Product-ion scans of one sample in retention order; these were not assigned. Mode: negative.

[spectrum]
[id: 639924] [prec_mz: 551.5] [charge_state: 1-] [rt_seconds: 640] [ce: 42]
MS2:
114.1 [51]
137.1 [71]
155.1 [49]
168.0 [95]
224.1 [90]
225.2 [161]
253.2 [55]
255.2 [49]
271.2 [105]
271.2 [174]
273.0 [49]
279.2 [80]
279.2 [999]
280.2 [111]
281.2 [65]
297.2 [136]
297.2 [143]
437.4 [85]
471.5 [49]
489.5 [103]
507.5 [150]
508.5 [129]
533.4 [72]
533.4 [237]
534.5 [107]
535.5 [53]
551.4 [98]
551.5 [122]

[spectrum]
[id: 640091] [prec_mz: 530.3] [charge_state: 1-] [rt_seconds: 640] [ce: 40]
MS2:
153.0 [27]
168.0 [35]
187.0 [11]
224.1 [65]
225.1 [23]
226.1 [17]
242.1 [21]
255.2 [999]
256.2 [164]
257.2 [12]
301.0 [15]
303.0 [14]
371.0 [12]
469.4 [24]
471.4 [11]
471.5 [11]
513.4 [11]
513.4 [46]
515.4 [32]

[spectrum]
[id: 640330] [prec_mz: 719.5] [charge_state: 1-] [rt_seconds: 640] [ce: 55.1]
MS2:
123.0 [33]
136.0 [11]
162.8 [13]
168.0 [999]
169.0 [46]
170.0 [20]
238.9 [12]
303.2 [21]
339.2 [12]
368.0 [12]
393.0 [10]
403.0 [12]
581.0 [11]
659.5 [33]
660.5 [17]
673.5 [12]

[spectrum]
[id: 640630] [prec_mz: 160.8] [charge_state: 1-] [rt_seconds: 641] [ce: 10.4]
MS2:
115.0 [191]
118.0 [999]
119.0 [481]
160.8 [776]

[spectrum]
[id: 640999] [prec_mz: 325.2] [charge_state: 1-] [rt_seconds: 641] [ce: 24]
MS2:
105.0 [33]
118.0 [47]
119.0 [94]
124.9 [52]
145.1 [48]
149.1 [41]
165.0 [34]
170.0 [63]
179.0 [58]
183.0 [548]
184.0 [163]
185.0 [41]
197.0 [46]
203.0 [45]
213.0 [48]
221.0 [96]
226.0 [34]
241.0 [34]
243.0 [103]
247.0 [33]
251.0 [38]
265.0 [47]
281.0 [44]
289.0 [35]
291.8 [50]
307.0 [36]
307.0 [45]
325.2 [999]

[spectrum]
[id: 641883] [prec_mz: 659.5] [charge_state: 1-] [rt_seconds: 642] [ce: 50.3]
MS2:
113.0 [29]
113.0 [18]
116.1 [17]
125.9 [25]
126.9 [17]
140.0 [27]
140.0 [211]
153.0 [18]
168.0 [999]
169.0 [88]
171.0 [21]
171.1 [21]
182.4 [19]
255.2 [20]
258.0 [19]
264.2 [20]
271.0 [20]
308.1 [22]
350.1 [17]
391.0 [25]
415.0 [17]
470.9 [30]
487.4 [25]
490.5 [22]
507.5 [19]
533.4 [17]
543.5 [23]
552.4 [17]

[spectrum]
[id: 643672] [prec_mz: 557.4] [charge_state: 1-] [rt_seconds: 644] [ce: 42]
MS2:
129.0 [74]
181.1 [117]
221.2 [267]
223.2 [115]
224.1 [108]
249.2 [67]
279.2 [154]
280.2 [115]
281.2 [322]
282.2 [94]
283.3 [999]
284.3 [153]
309.0 [76]
391.3 [65]
401.2 [66]
495.4 [377]
496.5 [193]
497.5 [507]
498.4 [80]
498.5 [194]
513.4 [105]
539.4 [665]
540.4 [354]
541.4 [394]
542.5 [261]
543.4 [73]
543.5 [63]
557.4 [214]

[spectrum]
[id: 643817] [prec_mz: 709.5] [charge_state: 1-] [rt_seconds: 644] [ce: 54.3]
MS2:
168.0 [999]
169.0 [64]
285.7 [15]
449.3 [13]
659.5 [41]
660.5 [14]

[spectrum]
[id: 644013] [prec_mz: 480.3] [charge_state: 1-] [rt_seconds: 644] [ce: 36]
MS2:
114.3 [11]
123.0 [16]
133.0 [32]
139.0 [27]
147.0 [21]
153.0 [67]
168.0 [58]
196.0 [22]
210.0 [14]
217.0 [13]
219.0 [12]
224.1 [82]
242.1 [32]
255.2 [999]
255.6 [12]
256.2 [154]
258.2 [17]
259.0 [22]
273.0 [12]
277.0 [18]
283.3 [27]
291.0 [30]
295.2 [13]
299.0 [18]
336.9 [13]
337.0 [13]
404.0 [12]
462.9 [12]

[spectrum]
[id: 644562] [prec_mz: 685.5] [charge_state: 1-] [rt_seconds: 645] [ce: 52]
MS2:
113.0 [20]
168.0 [999]
169.0 [55]
256.2 [10]

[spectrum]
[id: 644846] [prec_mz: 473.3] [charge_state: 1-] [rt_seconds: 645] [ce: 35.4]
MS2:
109.0 [19]
135.0 [12]
182.0 [12]
199.3 [18]
205.2 [157]
206.2 [18]
207.9 [15]
219.0 [15]
245.0 [12]
251.0 [13]
256.0 [13]
265.0 [11]
267.1 [17]
279.2 [17]
279.2 [47]
299.0 [12]
305.0 [11]
313.2 [14]
329.0 [17]
330.0 [12]
355.0 [12]
377.0 [16]
415.0 [25]
455.9 [25]
457.2 [55]
458.3 [16]
473.3 [999]
473.4 [12]

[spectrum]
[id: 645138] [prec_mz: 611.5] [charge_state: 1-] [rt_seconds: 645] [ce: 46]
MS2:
155.0 [31]
168.0 [63]
221.3 [49]
222.2 [38]
224.1 [41]
251.2 [39]
271.0 [33]
277.2 [30]
279.2 [32]
279.2 [59]
295.2 [36]
297.2 [52]
303.0 [46]
335.0 [41]
475.5 [69]
493.5 [36]
519.5 [999]
520.5 [361]
521.4 [32]
521.5 [118]
522.5 [39]
537.5 [551]
538.4 [61]
538.4 [57]
538.5 [400]
539.5 [47]
559.5 [53]
577.5 [62]

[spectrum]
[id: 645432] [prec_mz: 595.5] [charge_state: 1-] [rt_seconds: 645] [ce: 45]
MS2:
103.0 [319]
185.0 [177]
224.2 [185]
240.3 [203]
251.2 [468]
279.2 [801]
280.2 [170]
297.2 [999]
312.3 [202]
313.2 [185]
313.2 [276]
315.2 [920]
315.3 [160]
316.2 [257]
362.9 [183]
497.5 [381]
498.5 [307]
499.5 [174]
533.5 [192]
541.4 [562]
542.5 [390]
544.5 [188]
559.5 [281]
560.4 [176]
560.5 [230]
577.5 [371]
595.5 [193]
595.5 [245]

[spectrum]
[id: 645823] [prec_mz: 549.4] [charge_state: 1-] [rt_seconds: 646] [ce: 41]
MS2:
157.1 [81]
225.2 [958]
226.2 [193]
253.2 [332]
253.2 [80]
267.2 [78]
269.2 [188]
271.2 [999]
272.2 [275]
279.2 [524]
283.2 [122]
295.2 [337]
297.2 [341]
327.3 [89]
341.0 [89]
342.0 [85]
365.3 [141]
405.0 [100]
487.5 [84]
489.5 [119]
505.5 [92]
507.5 [865]
508.4 [85]
508.5 [282]
515.4 [107]
533.4 [113]
533.4 [520]
534.4 [229]

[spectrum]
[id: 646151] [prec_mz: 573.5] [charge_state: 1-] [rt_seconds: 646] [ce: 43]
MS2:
113.1 [139]
125.1 [138]
141.1 [151]
168.0 [193]
171.1 [127]
183.1 [126]
249.2 [170]
251.2 [163]
251.2 [370]
277.2 [233]
278.2 [214]
279.2 [390]
280.2 [97]
280.2 [100]
281.2 [125]
295.2 [173]
295.2 [999]
296.2 [371]
297.2 [203]
297.2 [634]
298.2 [247]
367.0 [95]
519.5 [135]
531.5 [101]
533.5 [163]
556.4 [111]
557.4 [94]
559.5 [211]

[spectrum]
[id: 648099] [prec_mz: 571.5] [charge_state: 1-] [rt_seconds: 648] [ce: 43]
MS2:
105.0 [177]
111.1 [104]
152.6 [110]
155.1 [184]
171.1 [277]
211.0 [114]
251.2 [173]
277.2 [132]
277.2 [119]
279.0 [123]
279.2 [194]
279.2 [147]
280.3 [93]
293.2 [88]
295.2 [194]
295.2 [999]
296.2 [138]
297.2 [225]
299.2 [109]
314.2 [92]
345.0 [109]
387.0 [82]
437.0 [95]
441.4 [119]
519.5 [159]
523.4 [118]
555.5 [148]
557.5 [156]

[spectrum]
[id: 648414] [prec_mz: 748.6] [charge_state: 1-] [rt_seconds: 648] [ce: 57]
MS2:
123.0 [14]
137.0 [11]
140.0 [13]
166.1 [12]
168.0 [999]
169.0 [26]
169.0 [100]
170.0 [46]
196.0 [11]
201.3 [13]
227.2 [12]
230.2 [10]
253.2 [26]
297.1 [10]
303.2 [18]
432.9 [11]
449.3 [14]
457.9 [10]
506.9 [12]
534.0 [19]
688.5 [38]
690.5 [12]

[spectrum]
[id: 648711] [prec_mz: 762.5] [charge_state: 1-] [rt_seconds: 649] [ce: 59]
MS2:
122.0 [54]
128.1 [29]
135.1 [48]
140.0 [81]
153.0 [25]
168.0 [999]
169.0 [30]
170.0 [42]
175.1 [27]
177.1 [28]
196.0 [110]
224.1 [31]
227.2 [187]
228.2 [48]
229.2 [23]
253.2 [82]
255.2 [431]
256.2 [95]
279.2 [532]
280.2 [21]
280.2 [59]
281.2 [112]
282.2 [45]
283.2 [21]
303.2 [104]
375.0 [25]
548.9 [22]
713.5 [29]

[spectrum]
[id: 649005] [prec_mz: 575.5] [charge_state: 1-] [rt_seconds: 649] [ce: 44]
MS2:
155.1 [87]
171.1 [123]
181.1 [101]
224.1 [151]
251.2 [463]
277.2 [306]
279.2 [444]
280.2 [116]
281.2 [340]
295.2 [99]
295.2 [647]
296.2 [154]
297.2 [999]
298.2 [114]
298.2 [191]
299.2 [132]
303.2 [205]
355.0 [102]
365.0 [107]
515.5 [170]
533.5 [214]
534.5 [90]
557.4 [210]
558.5 [94]
559.5 [225]
560.5 [253]
561.4 [144]
575.5 [107]

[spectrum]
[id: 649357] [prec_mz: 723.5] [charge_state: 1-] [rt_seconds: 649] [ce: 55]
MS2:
122.0 [20]
123.1 [20]
131.1 [19]
140.0 [88]
162.8 [18]
168.0 [999]
169.0 [56]
169.1 [19]
177.1 [20]
189.9 [18]
196.0 [52]
233.2 [28]
241.2 [17]
279.2 [142]
280.2 [59]
281.2 [20]
303.2 [31]
303.2 [87]
303.6 [16]
304.2 [53]
305.0 [16]
339.0 [25]
421.3 [17]
438.2 [17]
452.0 [18]
468.9 [20]
594.9 [20]
673.5 [77]

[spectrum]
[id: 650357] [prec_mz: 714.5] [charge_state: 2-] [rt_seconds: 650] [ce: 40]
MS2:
140.0 [76]
168.0 [20]
168.0 [117]
196.0 [15]
196.0 [20]
227.2 [47]
248.0 [16]
253.2 [76]
254.2 [15]
255.2 [23]
255.2 [588]
256.2 [137]
265.0 [14]
279.2 [999]
280.2 [148]
281.2 [144]
282.2 [26]
282.2 [26]
379.0 [15]
403.0 [17]
435.3 [16]
452.2 [24]
452.3 [34]
491.0 [14]
657.4 [16]
657.5 [67]
714.5 [17]
714.6 [27]

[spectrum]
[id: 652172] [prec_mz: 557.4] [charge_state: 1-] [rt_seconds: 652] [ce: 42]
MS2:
124.1 [103]
151.1 [131]
181.1 [131]
195.1 [173]
221.1 [112]
224.1 [318]
235.2 [116]
242.1 [132]
277.2 [116]
279.2 [161]
280.2 [100]
281.2 [311]
283.3 [999]
284.3 [103]
495.4 [207]
495.4 [308]
496.4 [335]
497.4 [118]
497.5 [686]
498.5 [448]
499.5 [280]
539.4 [692]
540.4 [299]
541.3 [110]
541.4 [626]
542.5 [389]
543.5 [217]
557.4 [372]

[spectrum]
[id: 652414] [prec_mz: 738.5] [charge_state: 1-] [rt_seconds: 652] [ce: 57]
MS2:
140.0 [25]
168.0 [999]
169.0 [89]
170.0 [26]
255.2 [49]
279.2 [101]
280.2 [11]
281.2 [19]
282.2 [10]
303.2 [14]
687.5 [11]
688.5 [27]

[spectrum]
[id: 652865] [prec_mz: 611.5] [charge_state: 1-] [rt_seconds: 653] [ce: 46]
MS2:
131.0 [32]
133.0 [29]
151.1 [32]
197.1 [35]
224.9 [29]
235.1 [28]
295.2 [30]
296.2 [36]
297.2 [36]
299.2 [28]
310.3 [26]
365.0 [34]
384.0 [29]
401.4 [34]
439.0 [28]
475.5 [67]
512.9 [33]
519.5 [999]
519.5 [58]
520.5 [324]
521.5 [111]
537.4 [38]
537.5 [519]
538.5 [236]
539.5 [86]
554.0 [23]
560.5 [36]
577.5 [49]

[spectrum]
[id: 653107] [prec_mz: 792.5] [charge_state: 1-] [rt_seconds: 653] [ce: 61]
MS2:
121.2 [10]
153.0 [13]
168.0 [73]
224.1 [79]
227.2 [11]
253.2 [26]
254.2 [16]
255.2 [463]
256.2 [101]
279.2 [999]
280.2 [154]
281.2 [35]
282.2 [20]

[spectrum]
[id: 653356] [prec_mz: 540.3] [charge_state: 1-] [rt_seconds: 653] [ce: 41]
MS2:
109.0 [36]
111.4 [22]
128.0 [33]
153.0 [62]
168.0 [27]
215.0 [24]
224.1 [133]
229.0 [18]
237.2 [18]
238.2 [18]
241.2 [29]
255.2 [999]
256.2 [30]
256.2 [238]
259.0 [22]
261.0 [24]
271.0 [30]
277.0 [18]
315.0 [38]
339.2 [19]
367.3 [19]
372.0 [20]
397.0 [19]
416.0 [20]
420.0 [22]
461.4 [19]
473.9 [26]
480.3 [23]

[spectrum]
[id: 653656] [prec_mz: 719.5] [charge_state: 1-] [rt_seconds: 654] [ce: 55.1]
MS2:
123.0 [28]
140.0 [223]
161.1 [26]
163.0 [26]
168.0 [999]
169.0 [65]
179.0 [31]
191.1 [27]
196.0 [115]
231.2 [35]
239.2 [116]
255.2 [55]
256.2 [26]
259.2 [125]
261.0 [26]
279.2 [24]
301.2 [27]
303.0 [23]
303.2 [46]
303.2 [380]
304.2 [30]
304.2 [25]
375.2 [27]
402.0 [25]
418.2 [42]
418.3 [65]
436.3 [57]
455.0 [26]

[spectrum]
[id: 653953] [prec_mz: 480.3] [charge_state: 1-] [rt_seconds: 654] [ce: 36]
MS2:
109.0 [19]
131.0 [26]
139.0 [27]
155.0 [29]
181.0 [21]
192.1 [22]
193.0 [24]
199.0 [19]
224.1 [105]
242.1 [67]
255.2 [85]
255.2 [999]
256.2 [205]
273.0 [36]
276.9 [23]
283.3 [44]
291.0 [29]
312.0 [29]
315.0 [25]
316.0 [28]
319.0 [24]
321.0 [29]
331.0 [25]
353.0 [32]
357.0 [42]
363.0 [21]
391.0 [30]
451.3 [19]

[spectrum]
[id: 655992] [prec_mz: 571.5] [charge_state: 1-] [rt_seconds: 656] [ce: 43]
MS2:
183.1 [335]
198.2 [384]
212.1 [363]
224.1 [267]
233.2 [327]
259.2 [202]
277.2 [234]
281.2 [285]
291.0 [267]
295.2 [382]
295.2 [898]
297.0 [303]
331.9 [220]
341.0 [227]
343.0 [202]
345.0 [265]
352.0 [311]
365.0 [562]
403.3 [348]
417.0 [393]
437.3 [237]
457.0 [254]
476.5 [246]
480.5 [999]
487.3 [199]
517.5 [202]
519.5 [463]
552.0 [553]

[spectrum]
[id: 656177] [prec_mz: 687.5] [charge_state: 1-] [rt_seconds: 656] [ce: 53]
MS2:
111.0 [22]
140.0 [17]
168.0 [999]
169.0 [136]
170.0 [20]
183.1 [14]
224.1 [12]
225.2 [20]
253.2 [11]
255.2 [69]
256.2 [17]
277.0 [13]
281.2 [14]
319.0 [15]
329.9 [19]
333.0 [14]
336.0 [16]
339.0 [11]
345.0 [24]
395.0 [14]
399.0 [13]
415.0 [17]
421.3 [14]
439.0 [13]
455.2 [15]
470.9 [19]
481.0 [12]
497.6 [22]

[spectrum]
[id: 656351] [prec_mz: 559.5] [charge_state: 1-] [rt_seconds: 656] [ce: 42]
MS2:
169.0 [95]
181.1 [189]
195.1 [162]
196.1 [202]
209.2 [149]
221.0 [112]
265.0 [122]
280.2 [202]
283.2 [134]
283.3 [239]
284.3 [201]
362.9 [123]
497.5 [712]
498.5 [236]
499.4 [124]
499.5 [549]
500.5 [241]
501.5 [190]
517.5 [123]
541.4 [109]
541.4 [999]
542.4 [104]
542.4 [147]
542.5 [699]
543.5 [907]
544.5 [339]
545.5 [230]
559.5 [351]

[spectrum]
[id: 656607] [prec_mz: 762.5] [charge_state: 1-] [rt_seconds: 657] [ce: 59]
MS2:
106.7 [31]
122.0 [78]
140.0 [78]
140.0 [297]
153.0 [54]
168.0 [999]
169.0 [40]
196.0 [84]
224.1 [43]
227.2 [43]
228.2 [63]
231.2 [29]
253.2 [48]
255.2 [667]
256.2 [48]
261.2 [38]
279.2 [233]
280.2 [31]
281.2 [187]
282.2 [37]
283.2 [51]
283.3 [186]
291.0 [28]
303.2 [42]
303.2 [245]
304.2 [48]
305.2 [39]
713.5 [32]

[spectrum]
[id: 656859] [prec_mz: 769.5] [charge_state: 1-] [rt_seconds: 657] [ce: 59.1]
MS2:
105.0 [57]
107.1 [52]
109.1 [74]
115.1 [258]
125.8 [94]
140.0 [316]
168.0 [999]
196.0 [198]
232.0 [53]
253.2 [72]
255.2 [151]
255.2 [205]
256.2 [90]
265.3 [77]
279.2 [100]
280.2 [66]
281.2 [140]
305.2 [60]
327.2 [59]
337.2 [98]
382.0 [52]
413.9 [98]
444.3 [58]
452.0 [63]
456.0 [51]
608.4 [52]
617.4 [67]
686.5 [79]

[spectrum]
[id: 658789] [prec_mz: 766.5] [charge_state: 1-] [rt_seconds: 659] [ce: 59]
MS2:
113.0 [57]
115.1 [114]
140.0 [511]
168.0 [491]
196.0 [94]
214.0 [54]
220.1 [50]
224.1 [45]
227.2 [51]
253.2 [447]
254.2 [56]
255.2 [556]
256.2 [60]
256.2 [79]
259.2 [47]
279.2 [413]
280.2 [119]
281.2 [98]
282.2 [97]
283.3 [999]
284.3 [153]
303.2 [492]
304.2 [112]
305.2 [194]
306.2 [73]
329.0 [41]
557.9 [43]
617.3 [43]

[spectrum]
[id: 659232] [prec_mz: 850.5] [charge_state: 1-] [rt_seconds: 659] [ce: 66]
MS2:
113.0 [52]
119.0 [54]
119.1 [50]
163.1 [59]
164.1 [90]
168.0 [377]
223.1 [52]
224.1 [146]
255.2 [999]
256.2 [199]
269.3 [40]
279.2 [485]
281.2 [152]
281.2 [280]
282.2 [49]
283.0 [43]
283.2 [69]
284.2 [43]
303.2 [64]
303.2 [242]
304.2 [47]
305.2 [80]
305.3 [94]
306.3 [52]
327.2 [128]
329.2 [98]
330.3 [51]
521.0 [40]

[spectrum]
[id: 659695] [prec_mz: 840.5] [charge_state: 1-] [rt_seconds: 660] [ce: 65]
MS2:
121.1 [37]
135.1 [40]
136.1 [42]
140.0 [36]
149.1 [41]
153.0 [53]
168.0 [360]
169.0 [62]
224.0 [47]
224.1 [288]
229.1 [46]
229.2 [55]
255.2 [999]
256.2 [256]
257.2 [50]
279.2 [552]
280.2 [36]
280.2 [72]
281.2 [227]
283.2 [141]
284.2 [48]
303.2 [286]
304.2 [126]
305.2 [35]
306.2 [57]
327.2 [45]
327.2 [49]
329.2 [59]

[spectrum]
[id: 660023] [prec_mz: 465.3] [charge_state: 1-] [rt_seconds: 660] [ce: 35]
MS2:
121.0 [27]
140.0 [54]
173.0 [60]
190.0 [49]
205.8 [37]
216.4 [59]
249.0 [43]
268.9 [34]
273.0 [30]
279.0 [63]
280.0 [43]
285.0 [28]
291.0 [27]
299.0 [28]
303.0 [39]
304.9 [45]
314.9 [30]
317.0 [68]
337.2 [64]
360.0 [40]
367.0 [30]
379.2 [26]
380.0 [71]
387.0 [29]
426.2 [26]
465.2 [131]
465.3 [999]
465.5 [28]

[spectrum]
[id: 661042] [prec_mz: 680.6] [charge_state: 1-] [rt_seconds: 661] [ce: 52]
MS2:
113.1 [560]
119.0 [827]
123.0 [999]
185.1 [540]
193.0 [557]
211.0 [478]
222.1 [459]
235.2 [417]
255.2 [398]
256.2 [529]
264.4 [682]
279.0 [412]
279.2 [841]
317.0 [781]
353.3 [761]
358.0 [384]
371.0 [383]
372.0 [392]
379.4 [476]
381.0 [549]
388.4 [460]
389.0 [619]
391.4 [541]
434.0 [391]
451.0 [495]
453.4 [606]
499.0 [389]
595.4 [482]

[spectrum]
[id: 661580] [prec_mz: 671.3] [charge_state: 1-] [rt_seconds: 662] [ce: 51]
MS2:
113.0 [312]
143.9 [306]
153.0 [377]
168.0 [541]
171.0 [332]
211.0 [387]
220.1 [394]
231.0 [268]
239.2 [296]
241.0 [365]
253.2 [263]
255.2 [300]
255.2 [778]
256.2 [298]
269.0 [276]
287.0 [268]
301.0 [252]
365.0 [273]
368.1 [264]
373.0 [282]
403.0 [305]
414.0 [329]
414.9 [341]
445.0 [275]
543.5 [455]
545.5 [999]
563.5 [836]
564.5 [420]

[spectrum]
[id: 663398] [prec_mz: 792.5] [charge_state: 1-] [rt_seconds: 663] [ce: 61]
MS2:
168.0 [78]
224.1 [33]
255.2 [18]
255.2 [447]
256.2 [36]
279.2 [999]
280.2 [147]
281.2 [79]

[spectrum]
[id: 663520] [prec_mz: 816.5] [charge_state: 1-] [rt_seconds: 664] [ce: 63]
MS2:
121.2 [39]
153.0 [43]
168.0 [308]
169.0 [28]
205.2 [46]
206.2 [42]
224.1 [124]
231.2 [44]
255.2 [970]
256.2 [40]
256.2 [241]
258.2 [26]
259.2 [141]
279.2 [999]
280.2 [184]
281.2 [167]
282.2 [28]
283.3 [29]
285.2 [42]
303.2 [38]
303.2 [671]
303.3 [61]
304.2 [162]
305.2 [29]
305.2 [216]
306.2 [87]
319.0 [28]
466.0 [33]

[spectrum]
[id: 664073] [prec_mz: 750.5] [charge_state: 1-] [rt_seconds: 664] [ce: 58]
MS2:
113.0 [69]
125.1 [65]
127.1 [61]
140.0 [253]
153.0 [51]
163.0 [110]
168.0 [336]
177.1 [65]
178.0 [68]
179.0 [87]
196.0 [172]
227.2 [63]
231.2 [49]
253.2 [74]
255.2 [99]
259.2 [91]
267.3 [161]
268.3 [49]
287.3 [63]
303.2 [999]
304.2 [251]
305.2 [268]
319.0 [60]
331.2 [80]
331.3 [146]
333.3 [83]
422.3 [63]
423.0 [95]

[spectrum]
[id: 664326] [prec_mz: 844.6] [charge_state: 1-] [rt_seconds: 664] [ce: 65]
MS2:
122.1 [158]
131.0 [177]
137.0 [215]
168.0 [999]
251.2 [183]
253.2 [197]
255.2 [357]
256.2 [288]
257.2 [163]
279.2 [365]
281.2 [165]
281.2 [441]
282.2 [416]
283.2 [925]
284.2 [183]
284.3 [439]
286.3 [183]
291.0 [339]
303.2 [966]
304.2 [393]
305.2 [256]
308.2 [193]
332.3 [169]
380.0 [177]
390.0 [186]
392.4 [178]
401.0 [232]
572.9 [166]

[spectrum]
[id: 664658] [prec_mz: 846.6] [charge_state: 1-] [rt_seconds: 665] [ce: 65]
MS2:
109.1 [65]
133.1 [49]
153.0 [72]
161.1 [44]
168.0 [513]
169.0 [46]
170.0 [64]
181.1 [60]
185.0 [63]
224.1 [68]
237.2 [62]
253.2 [52]
255.2 [999]
259.0 [89]
279.2 [291]
281.2 [72]
283.2 [117]
283.3 [136]
295.2 [64]
303.2 [137]
306.3 [56]
327.2 [80]
424.9 [47]
459.0 [54]
463.0 [53]
468.9 [58]
481.0 [54]
529.0 [75]

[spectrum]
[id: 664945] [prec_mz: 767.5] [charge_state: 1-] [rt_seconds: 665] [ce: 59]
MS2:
139.0 [80]
140.0 [199]
140.0 [999]
153.0 [73]
153.0 [113]
168.0 [322]
169.0 [90]
197.0 [100]
206.2 [76]
212.2 [100]
255.2 [85]
255.2 [964]
256.2 [184]
260.2 [104]
279.2 [894]
280.2 [221]
281.2 [131]
281.2 [295]
282.3 [131]
283.3 [588]
284.3 [267]
303.2 [227]
304.2 [250]
305.2 [518]
306.2 [129]
307.3 [84]
347.0 [78]
451.0 [75]

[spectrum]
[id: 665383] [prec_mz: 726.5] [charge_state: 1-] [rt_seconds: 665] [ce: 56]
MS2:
122.0 [51]
122.1 [22]
122.6 [18]
129.0 [18]
137.5 [37]
140.0 [106]
180.0 [26]
195.2 [18]
196.0 [62]
197.0 [19]
225.0 [24]
265.2 [21]
267.3 [91]
268.3 [26]
279.2 [999]
280.2 [35]
280.2 [146]
281.2 [290]
282.2 [58]
305.2 [23]
307.2 [25]
351.0 [18]
353.3 [18]
390.4 [20]
423.4 [21]
449.0 [21]
464.3 [18]
467.3 [18]

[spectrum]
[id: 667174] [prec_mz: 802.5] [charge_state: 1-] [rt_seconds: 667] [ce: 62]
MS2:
125.0 [12]
153.0 [20]
168.0 [44]
168.0 [147]
169.0 [14]
189.0 [11]
206.0 [14]
224.1 [59]
225.1 [11]
239.2 [11]
251.2 [10]
255.2 [18]
255.2 [469]
256.2 [46]
279.2 [999]
280.2 [181]
281.2 [125]
282.2 [38]
283.2 [10]
303.2 [18]
361.0 [10]
395.4 [10]
480.3 [11]

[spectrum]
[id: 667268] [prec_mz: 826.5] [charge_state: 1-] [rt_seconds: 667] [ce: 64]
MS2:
113.0 [39]
117.1 [25]
140.0 [27]
168.0 [355]
196.0 [27]
206.1 [39]
224.1 [107]
233.2 [32]
237.2 [24]
253.2 [33]
253.2 [27]
255.2 [999]
256.2 [29]
256.2 [264]
259.2 [78]
279.2 [694]
280.2 [25]
280.2 [139]
281.2 [47]
281.2 [260]
282.3 [30]
283.3 [99]
303.2 [39]
303.2 [469]
304.2 [138]
305.2 [416]
306.2 [201]
351.0 [28]

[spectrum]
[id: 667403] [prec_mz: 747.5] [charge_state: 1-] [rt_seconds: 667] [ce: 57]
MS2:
122.0 [25]
124.7 [14]
140.0 [53]
163.0 [15]
168.0 [999]
169.0 [54]
170.0 [31]
179.0 [18]
181.1 [16]
196.0 [27]
196.0 [40]
227.2 [22]
255.2 [19]
255.2 [35]
256.2 [14]
259.2 [17]
259.2 [34]
265.2 [18]
267.3 [57]
281.2 [19]
286.3 [16]
303.2 [13]
303.2 [191]
331.2 [22]
364.9 [18]
464.3 [18]
687.5 [42]
688.5 [22]

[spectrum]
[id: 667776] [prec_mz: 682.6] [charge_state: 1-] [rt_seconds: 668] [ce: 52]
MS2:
102.0 [392]
123.0 [729]
205.0 [999]
223.0 [408]
235.2 [440]
259.5 [584]
267.0 [529]
294.0 [919]
325.0 [326]
345.0 [400]
354.3 [244]
375.0 [196]
379.4 [506]
387.0 [938]
392.9 [623]
400.0 [639]
407.0 [284]
410.3 [437]
420.0 [329]
424.0 [310]
435.0 [500]
491.2 [642]
500.9 [970]
506.0 [206]
549.9 [289]
555.0 [533]
601.6 [210]
682.5 [420]

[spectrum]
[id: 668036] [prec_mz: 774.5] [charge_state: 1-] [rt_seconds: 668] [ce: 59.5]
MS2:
105.1 [118]
137.0 [82]
140.0 [444]
141.0 [73]
153.0 [61]
153.1 [69]
168.0 [999]
169.0 [103]
189.2 [77]
196.0 [177]
253.2 [129]
253.2 [292]
254.2 [63]
255.2 [315]
265.2 [80]
267.3 [256]
279.2 [556]
280.2 [63]
281.2 [142]
283.2 [93]
286.3 [79]
303.2 [74]
329.2 [62]
329.2 [62]
331.3 [118]
332.3 [75]
439.0 [73]
464.3 [90]

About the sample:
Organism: Homo sapiens
Acquired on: Agilent 6550 QTOF
Method: RPLC negative mode
Material: follicular fluid
Run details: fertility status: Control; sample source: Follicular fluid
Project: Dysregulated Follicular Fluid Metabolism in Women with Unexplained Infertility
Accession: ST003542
